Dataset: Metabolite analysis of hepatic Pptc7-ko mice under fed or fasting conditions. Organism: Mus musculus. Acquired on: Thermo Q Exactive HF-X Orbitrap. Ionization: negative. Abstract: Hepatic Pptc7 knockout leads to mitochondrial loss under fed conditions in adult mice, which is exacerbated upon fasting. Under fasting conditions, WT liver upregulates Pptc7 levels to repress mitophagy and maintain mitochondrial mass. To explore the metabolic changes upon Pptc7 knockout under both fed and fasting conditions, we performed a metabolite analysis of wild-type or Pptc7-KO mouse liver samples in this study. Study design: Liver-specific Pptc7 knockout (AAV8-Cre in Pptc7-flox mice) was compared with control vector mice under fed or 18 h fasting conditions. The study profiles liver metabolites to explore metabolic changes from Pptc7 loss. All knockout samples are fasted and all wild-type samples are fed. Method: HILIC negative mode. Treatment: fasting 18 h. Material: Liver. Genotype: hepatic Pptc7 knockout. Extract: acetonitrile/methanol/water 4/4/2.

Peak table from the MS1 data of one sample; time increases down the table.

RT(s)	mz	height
629	309.0938	8.0e5
629	245.1138	5.9e5
630	207.0140	4.8e6
630	112.0506	2.1e6
630	237.9499	1.6e6
630	152.9854	1.3e6
630	228.9963	1.1e6
630	295.0967	9.7e5
630	142.0500	7.5e5
630	165.0186	1.1e6
630	136.0323	1.1e6
630	158.0814	5.9e5
630	160.0605	5.6e5
630	152.0013	5.3e5
630	141.1232	5.3e5
630	261.0725	5.2e5
631	210.9310	1.6e6
631	292.9457	1.5e6
631	234.9211	1.1e6
631	301.9969	8.9e5
631	198.0402	7.0e5
631	140.9073	5.3e5
632	382.0746	3.7e6
632	195.9051	1.8e6
632	116.0244	1.4e6
632	91.0291	1.1e6
632	120.0373	9.1e5
632	256.9190	6.6e5
632	196.9022	5.6e5
632	210.0377	1.5e6
632	216.9439	1.5e6
632	439.9986	1.1e6
632	362.0213	5.4e5
632	192.9107	5.3e5
633	117.0410	1.5e6
633	199.0218	9.4e5
633	146.0449	3.3e6
633	100.0757	2.2e6
633	189.0534	1.5e6
633	273.0338	1.0e6
633	99.0441	7.8e5
633	377.1196	6.8e5
633	188.6901	6.4e5
633	187.4246	6.0e5
633	272.0177	5.2e5
634	266.0335	8.7e5
634	126.0551	7.8e5
634	417.1449	6.1e5
634	273.1090	5.2e5
634	249.0547	4.7e6
634	382.1000	1.4e6
634	414.5463	1.0e6
634	171.0768	8.1e5
634	808.1183	7.8e5
635	168.9803	1.5e6
635	518.0999	9.6e5
635	432.5759	8.7e5
635	457.1695	1.9e6
635	143.0340	1.7e6
635	150.0334	1.7e6
635	291.0767	1.6e6
635	169.0070	1.3e6
635	231.0982	1.2e6
635	346.1075	9.9e5
635	265.0191	9.5e5
635	433.5385	7.0e5
635	260.9706	6.5e5
635	318.0764	6.0e5
636	242.0513	1.6e6
636	130.0500	1.5e6
636	337.1007	1.1e6
636	192.0506	8.9e5
636	215.0321	6.4e5
636	201.9961	5.8e5
637	113.0234	1.4e6
637	190.0148	1.4e6
637	119.9750	1.3e6
637	115.0390	1.2e6
637	517.2079	5.5e5
638	281.9774	3.8e6
638	310.1017	2.1e6
638	270.1093	1.8e6
638	321.0489	1.6e6
638	87.0077	1.5e6
638	358.0966	1.1e6
638	287.8035	1.0e6
638	137.9857	7.7e5
638	203.9997	7.1e5
638	213.0069	6.6e5
638	288.4322	5.7e5
638	84.9501	4.7e6
638	560.0810	4.1e6
638	101.0233	3.4e6
638	481.0498	2.8e6
638	195.9051	2.2e6
638	388.0451	1.8e6
638	580.0460	1.7e6
638	328.9808	1.6e6
638	232.0822	1.5e6
638	191.0190	1.4e6
